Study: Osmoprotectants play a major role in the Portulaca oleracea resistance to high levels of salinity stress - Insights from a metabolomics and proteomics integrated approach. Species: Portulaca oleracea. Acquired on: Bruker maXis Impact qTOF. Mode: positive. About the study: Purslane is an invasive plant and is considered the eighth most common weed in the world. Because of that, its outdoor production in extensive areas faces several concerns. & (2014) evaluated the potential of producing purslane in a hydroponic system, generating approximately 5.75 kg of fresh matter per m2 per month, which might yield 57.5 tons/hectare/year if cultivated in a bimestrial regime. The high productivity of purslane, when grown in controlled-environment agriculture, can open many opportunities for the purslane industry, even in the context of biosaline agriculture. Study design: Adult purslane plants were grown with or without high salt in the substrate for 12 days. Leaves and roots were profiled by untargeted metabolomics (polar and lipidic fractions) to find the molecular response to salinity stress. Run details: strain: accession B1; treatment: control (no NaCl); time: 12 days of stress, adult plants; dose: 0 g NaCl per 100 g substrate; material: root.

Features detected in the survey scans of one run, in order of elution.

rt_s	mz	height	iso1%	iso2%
913	817.259	8.6e2	-	-
913	926.163	8.3e2	-	-
913	360.322	8.1e2	-	-
913	781.056	6.9e2	-	-
914	954.679	1.0e3	-	-
914	700.842	7.8e2	-	-
914	458.261	7.5e2	-	-
914	797.914	6.9e2	-	-
914	388.252	8.7e2	-	-
914	1013.224	7.4e2	-	-
915	473.829	1.0e3	-	-
915	722.516	8.8e2	-	-
915	361.026	7.5e2	-	-
916	758.883	7.8e2	-	-
917	1012.723	1.0e3	-	-
917	491.835	7.0e2	-	-
917	706.649	7.9e2	-	-
917	471.794	7.0e2	-	-
918	424.896	8.7e2	-	-
918	873.764	8.8e2	-	-
919	925.660	1.0e3	-	-
919	482.404	9.0e2	-	-
919	430.913	8.5e2	-	-
919	505.853	7.6e2	-	-
919	327.079	6.9e2	-	-
920	867.617	1.0e3	-	-
921	797.913	8.5e2	-	-
921	458.261	8.8e2	-	-
921	778.564	7.3e2	-	-
922	795.725	1.3e3	-	-
922	353.266	7.9e2	-	-
922	797.242	7.6e2	-	-
922	550.627	7.6e2	-	-
923	877.714	1.2e3	-	-
923	300.894	9.0e2	-	-
923	468.389	7.9e2	-	-
923	693.492	7.1e2	-	-
923	816.924	9.6e2	-	-
923	752.036	9.4e2	-	-
923	470.331	8.4e2	-	-
923	913.661	7.7e2	-	-
924	1042.245	8.0e2	-	-
924	902.727	1.3e3	-	-
924	473.827	9.0e2	-	-
924	954.681	8.5e2	-	-
924	780.555	8.2e2	-	-
925	729.593	8.8e2	-	-
925	664.460	9.8e2	-	-
925	816.651	7.9e2	-	-
925	719.853	7.1e2	-	-
926	768.707	9.3e2	-	-
926	433.331	8.8e2	-	-
926	417.263	7.0e2	-	-
927	815.649	9.9e2	-	-
927	836.272	7.6e2	-	-
928	809.576	9.3e2	-	-
928	897.140	7.9e2	-	-
929	853.664	9.5e2	-	-
930	751.534	9.6e2	-	-
930	722.515	9.5e2	-	-
931	955.182	8.2e2	-	-
931	438.379	7.5e2	-	-
931	683.652	9.5e2	-	-
931	817.262	8.1e2	-	-
932	810.078	8.3e2	-	-
932	874.964	9.0e2	-	-
932	300.931	8.2e2	-	-
932	550.627	8.0e2	-	-
932	664.464	7.1e2	-	-
934	297.242	1.0e3	-	-
934	833.742	7.7e2	-	-
934	700.510	9.2e2	-	-
934	361.027	7.2e2	-	-
934	758.548	7.2e2	-	-
934	752.035	7.1e2	-	-
935	549.558	7.8e2	-	-
935	739.536	9.4e2	-	-
935	360.324	6.8e2	-	-
936	832.736	1.3e3	-	-
936	797.578	8.9e2	-	-
936	778.565	8.7e2	-	-
936	468.388	7.5e2	-	-
936	1071.268	7.4e2	-	-
936	925.659	1.0e3	-	-
936	491.837	9.3e2	-	-
936	720.190	7.7e2	-	-
936	458.261	7.2e2	-	-
937	367.113	1.0e3	-	-
937	535.543	9.2e2	-	-
937	842.670	8.2e2	-	-
937	368.425	7.7e2	-	-
937	838.597	1.1e3	-	-
938	461.361	1.2e3	-	-
938	926.161	1.1e3	-	-
938	781.057	8.4e2	-	-
938	897.140	6.8e2	-	-
939	470.332	9.0e2	-	-
939	954.681	1.1e3	-	-
939	758.883	9.4e2	-	-
939	825.691	8.2e2	-	-
939	719.855	7.6e2	-	-
939	1012.723	7.3e2	-	-
940	441.298	1.1e3	-	-
940	491.837	8.2e2	-	-
940	768.706	7.7e2	-	-
940	587.357	1.0e3	-	-
940	868.119	9.4e2	-	-
941	344.228	8.0e2	-	-
941	424.896	7.7e2	-	-
941	722.771	6.8e2	-	-
942	932.863	6.8e2	-	-
942	809.576	1.0e3	-	-
942	777.897	7.3e2	-	-
943	816.923	1.0e3	-	-
944	355.009	8.7e2	-	-
945	918.700	8.2e2	-	-
945	430.914	8.2e2	-	-
945	758.220	8.1e2	-	-
945	438.378	7.4e2	-	-
946	810.077	1.1e3	-	-
946	836.271	1.0e3	-	-
946	778.230	9.2e2	-	-
946	752.036	8.0e2	-	-
947	700.506	1.0e3	-	-
947	913.664	7.2e2	-	-
947	781.057	9.3e2	-	-
948	955.683	6.8e2	-	-
948	739.201	6.7e2	-	-
948	897.140	8.5e2	-	-
949	664.461	7.4e2	-	-
949	855.621	8.6e2	-	-
950	926.162	8.6e2	-	-
950	822.747	7.3e2	-	-
950	681.492	9.6e2	-	-
950	719.854	7.5e2	107	-
950	433.332	7.0e2	-	-
951	306.893	1.2e3	-	-
951	839.098	8.2e2	-	-
951	661.812	8.1e2	-	-
951	1013.223	8.5e2	-	-
951	353.265	7.2e2	-	-
952	722.515	1.2e3	-	-
952	344.226	7.7e2	-	-
952	780.555	9.6e2	-	-
952	458.260	8.9e2	-	-
952	549.558	8.4e2	-	-
952	874.967	8.2e2	-	-
952	471.794	1.3e3	-	-
952	489.807	9.4e2	-	-
953	360.322	8.0e2	-	-
954	356.909	1.1e3	-	-
954	693.492	9.3e2	-	-
954	783.724	7.3e2	-	-
954	838.596	7.0e2	-	-
955	855.621	1.1e3	-	-
955	797.915	9.3e2	-	-
955	623.030	7.4e2	-	-
955	816.925	7.2e2	-	-
955	300.895	1.2e3	-	-
956	361.027	1.1e3	-	-
956	720.189	8.0e2	-	-
956	830.668	7.6e2	-	-
956	378.899	7.5e2	-	-
956	1041.744	6.9e2	-	-
957	809.740	1.1e3	-	-
957	461.362	1.0e3	-	-
957	623.452	7.6e2	-	-
957	954.679	7.2e2	-	-
957	869.687	1.3e3	-	-
957	306.893	1.1e3	-	-
957	406.328	6.8e2	-	-
958	782.721	1.3e3	-	-
958	491.837	8.4e2	-	-
958	751.533	8.5e2	-	-
958	984.203	8.4e2	-	-
958	853.715	6.9e2	-	-
959	486.305	8.3e2	-	-
959	884.767	8.1e2	-	-
959	681.492	7.7e2	-	-
959	867.619	7.4e2	-	-
959	778.567	7.4e2	-	-
959	505.852	8.2e2	-	-
959	813.691	7.4e2	-	-
960	324.152	1.2e3	-	-
960	925.660	8.5e2	-	-
960	868.119	9.5e2	-	-
960	368.424	9.3e2	-	-
960	654.329	9.2e2	-	-
962	470.331	1.0e3	-	-
962	874.965	8.5e2	-	-
962	550.627	8.0e2	-	-
962	522.597	8.0e2	-	-
962	535.543	7.9e2	-	-
962	768.654	1.1e3	-	-
963	424.895	8.2e2	-	-
963	853.713	7.9e2	-	-
963	739.535	1.0e3	-	-
963	304.895	9.3e2	-	-
963	513.840	8.6e2	-	-
964	838.599	9.1e2	-	-
